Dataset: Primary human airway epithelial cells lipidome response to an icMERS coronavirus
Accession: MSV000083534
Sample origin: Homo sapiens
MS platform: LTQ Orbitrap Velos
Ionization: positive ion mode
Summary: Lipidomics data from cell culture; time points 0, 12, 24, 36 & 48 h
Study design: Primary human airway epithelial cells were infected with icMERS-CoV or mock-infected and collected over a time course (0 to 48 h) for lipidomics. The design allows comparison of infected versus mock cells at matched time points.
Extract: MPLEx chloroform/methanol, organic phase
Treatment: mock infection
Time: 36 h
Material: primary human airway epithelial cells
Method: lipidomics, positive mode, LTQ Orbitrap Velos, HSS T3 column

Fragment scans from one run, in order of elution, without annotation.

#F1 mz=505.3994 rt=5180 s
big peaks (over 30%)	487.433
mid-size peaks (5 to 30%)	343.370	393.411	417.254	420.119	421.277	431.428	443.432	445.291	447.304	461.305	463.215	488.254	497.074

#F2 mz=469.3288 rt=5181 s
big peaks (over 30%)	329.305	409.155	451.381	452.453
mid-size peaks (5 to 30%)	213.059	381.285	384.236	385.316	395.252	410.265	411.281	425.329	427.514	460.772

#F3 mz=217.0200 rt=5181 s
big peaks (over 30%)	217.018
mid-size peaks (5 to 30%)	155.070
small peaks (up to 5%)	98.975	111.044	114.091	143.070	157.097	157.934	158.012	158.947	173.081	174.971	175.985	199.098

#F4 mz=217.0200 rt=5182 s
big peaks (over 30%)	157.075	158.103	199.084
mid-size peaks (5 to 30%)	115.068	155.128	156.066	159.077	171.104	173.128	174.126	175.107	175.961	189.176	200.083

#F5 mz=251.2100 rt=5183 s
big peaks (over 30%)	154.139	194.174	233.233
mid-size peaks (5 to 30%)	117.118	124.064	138.135	139.127	175.176	179.116	180.182	191.157	193.185	209.211	234.179

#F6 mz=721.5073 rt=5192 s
big peaks (over 30%)	595.481	636.148	661.542	702.994	703.757	704.731
mid-size peaks (5 to 30%)	184.050	597.605	623.638	637.072	662.586	663.641	664.562	685.777

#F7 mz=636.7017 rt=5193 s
big peaks (over 30%)	618.743	619.813
mid-size peaks (5 to 30%)	549.501	551.489	559.567	573.525	576.561	577.505	578.613	581.391	592.770	594.443	601.636	628.378

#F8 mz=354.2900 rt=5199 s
big peaks (over 30%)	103.047	118.098	175.103	337.228
mid-size peaks (5 to 30%)	336.305
small peaks (up to 5%)	294.198	312.258

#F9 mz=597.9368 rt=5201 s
big peaks (over 30%)	513.358	537.615	538.466	539.503	579.461	580.471	581.455
mid-size peaks (5 to 30%)	341.207	412.208	509.523	512.673	540.433	554.529	562.509

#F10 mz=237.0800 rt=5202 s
big peaks (over 30%)	116.968	195.036
mid-size peaks (5 to 30%)	237.083
small peaks (up to 5%)	134.979

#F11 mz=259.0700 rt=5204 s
big peaks (over 30%)	162.119	185.133	217.258	229.117	240.191	241.212
mid-size peaks (5 to 30%)	176.186	187.239	200.205	202.236	215.244	216.275	231.284	242.179

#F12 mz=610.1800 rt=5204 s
big peaks (over 30%)	355.070
mid-size peaks (5 to 30%)	149.045	221.084	239.095	281.051	285.009	296.331	297.335	299.062	353.397	400.984	415.036	418.995	591.663

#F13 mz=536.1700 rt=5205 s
big peaks (over 30%)	149.045	281.051	299.062	415.036	417.857	476.870
mid-size peaks (5 to 30%)	167.055	221.084	223.063	320.919	344.976	358.844	359.028	451.862

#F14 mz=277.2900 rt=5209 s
big peaks (over 30%)	146.156
mid-size peaks (5 to 30%)	132.115	220.250	259.292
small peaks (up to 5%)	132.964	151.150	193.090	203.225	217.191	219.175	221.112	235.166	249.254	260.138

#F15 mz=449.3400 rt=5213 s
big peaks (over 30%)	95.085	97.102	109.101	111.117	123.117	146.179	192.118	233.176	282.736

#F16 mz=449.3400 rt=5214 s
big peaks (over 30%)	389.280	431.453	432.359
mid-size peaks (5 to 30%)	141.089	290.210	291.307	305.170	309.116	361.288	365.071	390.336	403.420	407.314	413.403

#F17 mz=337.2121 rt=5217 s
big peaks (over 30%)	277.164	319.250
mid-size peaks (5 to 30%)	179.042	205.244	211.067	239.262	249.266	253.117	279.247	291.356	293.306	295.265	301.293	320.179

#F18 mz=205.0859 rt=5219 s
big peaks (over 30%)	149.041	163.051	164.093
mid-size peaks (5 to 30%)	105.108	121.059	147.066	187.153
small peaks (up to 5%)	96.074	107.102	112.103	113.127	146.092	162.120

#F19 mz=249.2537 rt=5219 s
big peaks (over 30%)	118.123	132.138
small peaks (up to 5%)	192.138

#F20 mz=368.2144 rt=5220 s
big peaks (over 30%)	132.138

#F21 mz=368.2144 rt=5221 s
big peaks (over 30%)	132.081
mid-size peaks (5 to 30%)	350.366
small peaks (up to 5%)	308.202	310.228	351.287

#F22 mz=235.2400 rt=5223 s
big peaks (over 30%)	118.113
mid-size peaks (5 to 30%)	132.127	138.088	178.148	193.079	217.188
small peaks (up to 5%)	153.177	175.106	218.115

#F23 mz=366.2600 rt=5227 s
big peaks (over 30%)	123.117	154.120	348.216
mid-size peaks (5 to 30%)	109.908	123.969	168.984	204.189	207.884	209.016	239.279	292.144	343.905	348.325

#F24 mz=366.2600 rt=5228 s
big peaks (over 30%)	306.285	348.237	349.205
mid-size peaks (5 to 30%)	154.119	281.115	282.185	294.282	308.270	309.211	321.266	322.329	324.359	330.304	331.221

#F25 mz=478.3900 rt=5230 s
big peaks (over 30%)	360.838	419.852
mid-size peaks (5 to 30%)	304.904	322.915	418.857	478.390
small peaks (up to 5%)	263.899	437.863

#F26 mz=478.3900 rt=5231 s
big peaks (over 30%)	418.425	460.409	461.461
mid-size peaks (5 to 30%)	361.045	391.334	393.297	420.374	421.266	436.359	437.227	442.359	443.366	462.345	470.121

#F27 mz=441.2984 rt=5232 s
big peaks (over 30%)	357.160	381.259	423.317	424.311
mid-size peaks (5 to 30%)	111.099	185.104	213.057	283.202	315.259	367.242	383.266	399.351	405.436	406.432

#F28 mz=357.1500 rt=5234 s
big peaks (over 30%)	297.233	339.232
mid-size peaks (5 to 30%)	197.144	227.261	245.194	257.128	269.262	283.226	296.229	299.222	300.246	315.320	338.305	340.277

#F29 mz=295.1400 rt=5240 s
big peaks (over 30%)	196.237	238.190	277.208	278.192
mid-size peaks (5 to 30%)	140.134	178.022	180.160	181.147	183.208	220.198	235.268	237.135	253.187	259.285

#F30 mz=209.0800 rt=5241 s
big peaks (over 30%)	148.972	167.040	191.014
mid-size peaks (5 to 30%)	151.140	152.084	192.116
small peaks (up to 5%)	110.984	135.058	138.141	147.071	150.006	153.062	165.216	168.182

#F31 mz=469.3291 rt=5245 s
big peaks (over 30%)	329.295	385.256	409.336	411.260	451.448	452.375
mid-size peaks (5 to 30%)	213.166	325.347	341.421	383.149	384.158	427.474	433.429	460.973

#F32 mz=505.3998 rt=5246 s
big peaks (over 30%)	487.412	496.844
mid-size peaks (5 to 30%)	311.220	420.301	421.384	443.497	445.321	446.154	447.349	448.354	461.326	463.359	488.355	497.460

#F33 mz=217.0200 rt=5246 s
big peaks (over 30%)	217.018
mid-size peaks (5 to 30%)	155.070	157.935	158.947	173.081
small peaks (up to 5%)	98.975	111.044	112.076	114.091	157.096	158.012	175.112	175.985	199.110

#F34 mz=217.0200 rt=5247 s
big peaks (over 30%)	157.096	173.200
mid-size peaks (5 to 30%)	143.093	155.069	158.095	175.985	185.103	198.232	199.081
small peaks (up to 5%)	115.074	121.138	160.136	179.192	183.218

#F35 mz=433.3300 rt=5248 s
big peaks (over 30%)	98.984
mid-size peaks (5 to 30%)	149.023	154.120	208.953	210.950	320.922
small peaks (up to 5%)	123.040	212.948	238.999	254.271	287.114	322.916	323.304	415.383

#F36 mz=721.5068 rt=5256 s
big peaks (over 30%)	595.517	661.700	663.709	703.839	704.648
mid-size peaks (5 to 30%)	184.076	597.641	635.727	636.424	660.932	662.866	685.615	686.568	703.105

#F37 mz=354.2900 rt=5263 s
big peaks (over 30%)	103.049	118.091	175.077	337.229
mid-size peaks (5 to 30%)	336.364
small peaks (up to 5%)	294.103

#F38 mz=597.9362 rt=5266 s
big peaks (over 30%)	513.255	537.328	538.292	579.651	580.497	581.628
mid-size peaks (5 to 30%)	385.160	411.378	512.347	516.272	539.408	540.298	555.443	562.667

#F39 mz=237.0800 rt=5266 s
big peaks (over 30%)	116.968	195.036
mid-size peaks (5 to 30%)	237.083
small peaks (up to 5%)	134.979

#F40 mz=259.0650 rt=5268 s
big peaks (over 30%)	162.096	185.145	199.161	229.070	241.183
mid-size peaks (5 to 30%)	198.212	200.071	202.124	203.199	216.213	217.226	231.231	240.240	242.143

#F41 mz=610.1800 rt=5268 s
big peaks (over 30%)	355.070
mid-size peaks (5 to 30%)	149.045	221.084	239.095	281.051	285.010	296.331	297.335	299.062	353.397	400.985	415.036	418.995	591.663

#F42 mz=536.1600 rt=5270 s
big peaks (over 30%)	149.045	281.051	299.062	415.036	417.857	476.870
mid-size peaks (5 to 30%)	167.055	221.084	223.063	320.919	344.976	359.028	451.862	503.106

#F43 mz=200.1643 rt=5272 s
big peaks (over 30%)	140.125	158.173
mid-size peaks (5 to 30%)	139.084	182.141
small peaks (up to 5%)	141.163	183.107

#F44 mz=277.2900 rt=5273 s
big peaks (over 30%)	132.091	146.104
mid-size peaks (5 to 30%)	219.138	259.150
small peaks (up to 5%)	146.832	203.158	217.246	221.131	231.144	235.126	260.160

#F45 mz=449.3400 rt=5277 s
big peaks (over 30%)	95.085	100.029	109.101	123.117	137.132	146.164	149.022	281.915	285.322	337.238	404.125	438.892

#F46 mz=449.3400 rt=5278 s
big peaks (over 30%)	389.362	431.377
mid-size peaks (5 to 30%)	140.905	290.184	291.296	309.298	364.032	365.139	391.187	405.400	413.393	414.263	432.303	433.142

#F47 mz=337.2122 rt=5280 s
big peaks (over 30%)	319.270
mid-size peaks (5 to 30%)	109.150	138.957	179.180	249.277	252.983	277.104	279.119	279.994	293.274	301.355	302.344	309.325	320.237

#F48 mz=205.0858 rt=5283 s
big peaks (over 30%)	148.955	163.014	188.161
mid-size peaks (5 to 30%)	104.128	105.138	121.119	135.124	145.157	146.885	164.032	187.154
small peaks (up to 5%)	144.079	159.145	170.074

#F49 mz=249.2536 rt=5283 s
big peaks (over 30%)	118.123	132.138
small peaks (up to 5%)	192.138

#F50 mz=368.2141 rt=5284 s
big peaks (over 30%)	132.138
small peaks (up to 5%)	109.101

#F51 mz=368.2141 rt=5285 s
big peaks (over 30%)	132.058
mid-size peaks (5 to 30%)	350.244
small peaks (up to 5%)	86.123	308.317	310.218	332.277	351.224

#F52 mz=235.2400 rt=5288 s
big peaks (over 30%)	118.098
mid-size peaks (5 to 30%)	132.079	138.081	178.118	193.012	217.109
small peaks (up to 5%)	136.146	153.117	175.071

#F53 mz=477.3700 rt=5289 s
big peaks (over 30%)	459.328	460.316
mid-size peaks (5 to 30%)	393.210	417.065	418.211	419.168	420.300	433.235	434.275	435.339	441.455	449.367	468.037	468.984

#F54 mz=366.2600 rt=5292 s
big peaks (over 30%)	154.120	268.300	348.214
mid-size peaks (5 to 30%)	106.882	318.054	348.333

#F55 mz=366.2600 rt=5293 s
big peaks (over 30%)	306.182	348.329	349.338
mid-size peaks (5 to 30%)	154.136	281.159	285.054	307.167	308.164	309.146	320.201	322.251	324.195	330.339	338.273

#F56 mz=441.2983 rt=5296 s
big peaks (over 30%)	357.173	423.362
mid-size peaks (5 to 30%)	185.201	311.260	315.325	353.268	356.138	381.381	383.325	397.372	399.379	405.307	424.469	432.844

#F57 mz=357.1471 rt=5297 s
big peaks (over 30%)	297.202	339.319	340.246
mid-size peaks (5 to 30%)	115.009	245.154	255.086	257.059	269.090	272.185	283.193	294.200	299.243	311.279	321.223

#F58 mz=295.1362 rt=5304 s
big peaks (over 30%)	238.248	277.239	278.288
mid-size peaks (5 to 30%)	140.178	141.123	178.166	180.168	181.109	195.152	196.171	207.120	235.125	237.124	253.249

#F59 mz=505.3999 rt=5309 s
big peaks (over 30%)	487.461
mid-size peaks (5 to 30%)	283.258	343.238	387.105	420.056	433.488	445.371	446.236	447.313	448.278	463.369	469.459	477.277	497.021

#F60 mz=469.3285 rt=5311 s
big peaks (over 30%)	409.417	451.410	452.445
mid-size peaks (5 to 30%)	213.109	329.258	384.113	385.189	395.323	411.250	427.431	433.416	440.451	450.736	461.092

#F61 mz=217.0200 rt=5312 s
big peaks (over 30%)	157.089	199.188
mid-size peaks (5 to 30%)	114.149	115.015	141.130	155.126	156.082	158.074	159.129	161.143	173.122	176.026	189.130	200.120

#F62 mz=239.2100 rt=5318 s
big peaks (over 30%)	182.168	221.208	222.178
mid-size peaks (5 to 30%)	124.115	125.047	138.158	139.119	140.125	164.120	166.200	167.177	179.071	196.148	197.049

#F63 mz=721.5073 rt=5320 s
big peaks (over 30%)	595.486	636.274	661.705	685.567	702.975	703.768	704.695	705.653
mid-size peaks (5 to 30%)	184.110	537.518	662.534	663.490	664.624	678.913

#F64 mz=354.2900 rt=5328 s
big peaks (over 30%)	103.082	118.136	175.126	337.277

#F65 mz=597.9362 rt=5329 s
big peaks (over 30%)	513.290	538.275	579.533	580.499	581.544
mid-size peaks (5 to 30%)	503.223	534.668	535.753	537.333	539.403	540.415	554.588	562.690	568.383

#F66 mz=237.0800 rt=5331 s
big peaks (over 30%)	116.968	195.036
mid-size peaks (5 to 30%)	237.083
small peaks (up to 5%)	134.979

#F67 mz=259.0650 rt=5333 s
big peaks (over 30%)	162.121	185.100	198.149	199.230	241.172	242.212
mid-size peaks (5 to 30%)	141.126	156.974	200.196	201.146	202.141	217.217	229.138	231.163

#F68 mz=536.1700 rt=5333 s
big peaks (over 30%)	149.045	281.051	299.062	415.036	417.857	476.870
mid-size peaks (5 to 30%)	167.055	221.084	223.063	320.919	344.977	359.029	451.863	503.106

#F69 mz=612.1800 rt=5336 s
big peaks (over 30%)	221.084	285.009	287.006	355.069	356.070	357.067
mid-size peaks (5 to 30%)	149.045	239.095	281.051	286.009	299.061	301.059	402.981	420.993

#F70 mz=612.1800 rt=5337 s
big peaks (over 30%)	355.047	356.111	357.068
mid-size peaks (5 to 30%)	221.099	281.064	283.208	373.148	527.279	551.567	552.347	579.157	593.717	594.506	595.501

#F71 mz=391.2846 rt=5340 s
big peaks (over 30%)	113.088	148.981	279.129
mid-size peaks (5 to 30%)	71.075	167.001	261.140	373.293

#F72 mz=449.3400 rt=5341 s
big peaks (over 30%)	95.085	109.101	111.117	122.882	123.117	137.133	145.872	179.027	241.811	339.799	402.125	436.338

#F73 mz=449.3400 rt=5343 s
big peaks (over 30%)	431.444	432.360
mid-size peaks (5 to 30%)	289.156	291.267	309.374	363.881	387.353	389.272	390.335	391.245	392.377	405.347	407.234	433.313

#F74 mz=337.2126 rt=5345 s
big peaks (over 30%)	319.240
mid-size peaks (5 to 30%)	137.146	179.088	207.176	251.941	253.191	265.327	277.220	279.082	291.264	295.192	320.217
small peaks (up to 5%)	95.077	165.052

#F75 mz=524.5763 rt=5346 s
big peaks (over 30%)	506.506	507.457
mid-size peaks (5 to 30%)	268.235	296.291	408.446	439.147	463.749	464.424	465.342	466.294	482.293	488.451	508.186	516.055

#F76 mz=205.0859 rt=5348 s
big peaks (over 30%)	149.034	163.034	187.139
mid-size peaks (5 to 30%)	104.121	123.148	145.080	146.131	148.185	159.106	163.979	177.166	188.083
small peaks (up to 5%)	108.946	169.206

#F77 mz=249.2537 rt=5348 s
big peaks (over 30%)	118.123	132.138
small peaks (up to 5%)	192.138	232.169

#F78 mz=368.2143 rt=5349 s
big peaks (over 30%)	132.138

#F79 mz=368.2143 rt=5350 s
big peaks (over 30%)	132.084
mid-size peaks (5 to 30%)	350.162	351.153
small peaks (up to 5%)	86.122	308.172	309.264	310.199

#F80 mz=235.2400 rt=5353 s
big peaks (over 30%)	118.139
mid-size peaks (5 to 30%)	132.120	138.161	178.190	193.041	217.208
small peaks (up to 5%)	153.150	175.103	218.222

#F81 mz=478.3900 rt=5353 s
big peaks (over 30%)	322.914	360.838	419.852
mid-size peaks (5 to 30%)	304.904	418.854	478.383
small peaks (up to 5%)	167.993	263.901	394.847	437.861

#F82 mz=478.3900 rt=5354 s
big peaks (over 30%)	460.261	461.283
mid-size peaks (5 to 30%)	349.242	360.992	391.197	393.181	393.954	418.426	419.294	420.147	421.297	435.336	442.411	443.150

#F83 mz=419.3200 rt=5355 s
big peaks (over 30%)	149.023	360.839
small peaks (up to 5%)	359.830

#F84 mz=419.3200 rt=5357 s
big peaks (over 30%)	127.108	275.154	293.232
mid-size peaks (5 to 30%)	85.113	149.043	359.173	361.063	401.445	402.382
small peaks (up to 5%)	71.100	140.127	331.198	334.202	363.137

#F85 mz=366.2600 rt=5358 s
big peaks (over 30%)	348.261	349.269
mid-size peaks (5 to 30%)	221.228	278.265	279.134	292.128	306.265	307.119	308.234	309.140	320.214	322.171	323.198	324.198

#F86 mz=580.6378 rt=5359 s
big peaks (over 30%)	562.675	563.649
mid-size peaks (5 to 30%)	301.199	302.214	312.360	324.401	495.237	520.289	521.297	522.390	523.418	544.450	545.572	564.352

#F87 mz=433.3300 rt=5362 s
big peaks (over 30%)	275.213	321.017	322.938	415.394	416.410
mid-size peaks (5 to 30%)	141.121	149.056	289.281	293.248	307.216	347.994	373.210	375.178	389.248

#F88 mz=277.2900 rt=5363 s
big peaks (over 30%)	132.092	146.095
mid-size peaks (5 to 30%)	203.103	217.125	220.200	259.122	260.180
small peaks (up to 5%)	180.148	195.157	219.118	221.079	231.180	235.105	249.238

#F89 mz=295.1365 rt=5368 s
big peaks (over 30%)	238.240	277.345	278.338
mid-size peaks (5 to 30%)	180.210	181.182	182.154	183.222	196.195	207.243	235.064	237.119	252.217	253.280
small peaks (up to 5%)	195.249

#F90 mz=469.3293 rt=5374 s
big peaks (over 30%)	385.157	409.198	451.309	452.397
mid-size peaks (5 to 30%)	213.023	329.238	383.158	384.331	410.197	411.288	427.367	433.354	453.056	460.810

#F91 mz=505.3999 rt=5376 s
big peaks (over 30%)	487.462
mid-size peaks (5 to 30%)	283.042	417.319	420.376	421.119	431.218	445.274	446.072	447.298	463.223	469.399	470.158	488.497	497.100
